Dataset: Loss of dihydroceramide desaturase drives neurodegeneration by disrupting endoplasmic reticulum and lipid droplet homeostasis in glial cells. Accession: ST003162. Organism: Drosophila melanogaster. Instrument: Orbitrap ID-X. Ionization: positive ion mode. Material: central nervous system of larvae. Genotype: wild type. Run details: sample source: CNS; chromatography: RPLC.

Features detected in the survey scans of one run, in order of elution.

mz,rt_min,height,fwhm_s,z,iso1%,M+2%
499.401,1.48,9.0e4,7,1,24,-
231.120,1.48,7.7e4,8,-,-,-
255.085,1.48,4.4e4,27,-,-,-
303.141,1.48,4.3e4,12,-,-,-
291.120,1.51,2.6e5,6,1,11,7
289.162,1.51,2.4e5,7,1,14,-
284.207,1.51,2.2e5,10,-,-,-
349.162,1.51,1.9e5,6,1,16,9
275.147,1.51,1.5e5,8,1,11,-
335.147,1.51,1.3e5,7,1,20,-
303.120,1.51,1.1e5,6,1,12,-
319.115,1.51,9.8e4,5,1,13,-
356.270,1.51,8.3e4,8,1,26,-
245.136,1.51,7.9e4,7,1,12,-
247.094,1.51,7.8e4,5,-,-,-
253.165,1.51,7.8e4,7,1,13,-
261.110,1.51,7.3e4,6,-,-,-
236.909,1.51,7.1e4,27,-,-,-
556.367,1.51,7.0e4,6,1,18,-
305.100,1.51,5.8e4,7,-,-,-
513.390,1.51,5.7e4,5,1,38,-
379.173,1.51,5.4e4,7,1,23,-
533.359,1.51,5.2e4,5,-,-,-
326.217,1.51,4.8e4,6,-,-,-
566.345,1.51,4.8e4,5,2,66,-
347.147,1.51,4.6e4,6,-,-,-
312.202,1.51,4.6e4,6,-,-,-
275.089,1.51,4.4e4,8,-,-,-
259.094,1.51,4.4e4,5,-,-,-
474.270,1.51,4.4e4,5,-,-,-
393.189,1.51,4.1e4,6,-,-,-
504.348,1.51,7.9e4,7,1,24,-
333.131,1.51,6.7e4,5,1,22,-
643.416,1.51,6.5e4,5,1,30,-
328.233,1.52,1.0e5,6,-,-,-
388.242,1.52,7.4e4,6,-,-,-
555.364,1.53,2.3e5,6,-,-,-
782.553,1.53,1.9e5,5,1,46,12
378.850,1.53,1.2e5,16,-,-,-
434.780,1.53,9.2e4,5,1,13,-
227.175,1.53,9.1e4,7,1,14,-
280.873,1.53,8.5e4,17,-,-,-
400.832,1.53,7.5e4,11,-,-,-
287.147,1.53,7.3e4,7,-,-,-
278.186,1.53,6.4e4,6,2,33,-
394.824,1.53,5.9e4,9,-,-,-
333.188,1.53,5.0e4,7,-,-,-
235.098,1.53,5.0e4,7,-,-,-
209.138,1.53,4.6e4,5,-,-,-
223.154,1.54,4.0e4,6,-,-,-
300.199,1.55,2.8e5,5,2,42,-
243.120,1.55,1.7e5,6,1,14,-
351.243,1.55,1.6e5,6,3,55,-
267.180,1.55,1.4e5,6,1,10,-
331.231,1.55,1.4e5,6,-,-,-
289.105,1.55,8.0e4,6,-,-,-
312.238,1.55,6.7e4,6,-,-,-
398.788,1.55,6.7e4,5,-,-,-
230.081,1.55,6.4e4,6,-,-,-
298.222,1.55,4.8e4,5,-,-,-
238.201,1.55,4.6e4,5,-,-,-
303.178,1.55,4.4e4,5,-,-,-
314.217,1.55,4.4e4,7,-,-,-
306.206,1.55,4.2e4,5,-,-,-
1051.715,1.56,1.7e5,5,1,58,24
416.228,1.56,1.3e5,5,1,18,-
273.131,1.56,8.5e4,6,1,13,-
358.259,1.56,8.1e4,5,1,23,-
567.364,1.56,7.7e4,5,1,35,-
258.891,1.56,7.5e4,22,-,-,-
460.254,1.56,7.2e4,6,1,25,-
259.115,1.56,6.4e4,7,-,-,-
259.152,1.56,6.3e4,6,-,-,-
498.809,1.56,5.5e4,12,-,-,-
356.868,1.56,4.9e4,13,-,-,-
868.553,1.56,4.7e4,5,1,60,-
635.367,1.56,4.3e4,3,1,34,32
481.771,1.56,4.3e4,5,2,60,-
204.059,1.60,6.9e4,6,1,12,-
271.152,1.60,5.5e4,4,-,-,-
330.200,1.60,5.4e4,4,-,-,-
316.238,1.61,1.4e5,4,1,20,-
289.141,1.61,1.3e5,3,1,11,-
317.194,1.61,9.4e4,3,1,13,-
513.809,1.61,6.4e4,3,2,51,-
649.383,1.61,5.1e4,3,1,36,33
307.207,1.62,7.4e4,3,2,38,-
419.775,1.62,2.3e5,3,2,54,-
414.249,1.62,1.8e5,3,1,23,-
838.542,1.62,1.2e5,3,1,42,11
462.242,1.62,7.6e4,6,1,23,-
463.801,1.62,4.3e4,3,-,-,-
918.545,1.62,4.1e4,4,1,51,37
251.185,1.63,1.7e5,4,1,15,-
362.876,1.63,1.3e5,20,-,-,-
574.286,1.65,1.0e5,3,1,32,-
355.915,1.65,7.1e4,6,3,54,-
1065.730,1.65,5.6e4,5,1,62,26
478.819,1.66,5.1e4,21,-,-,-
699.406,1.67,1.1e5,4,1,43,-
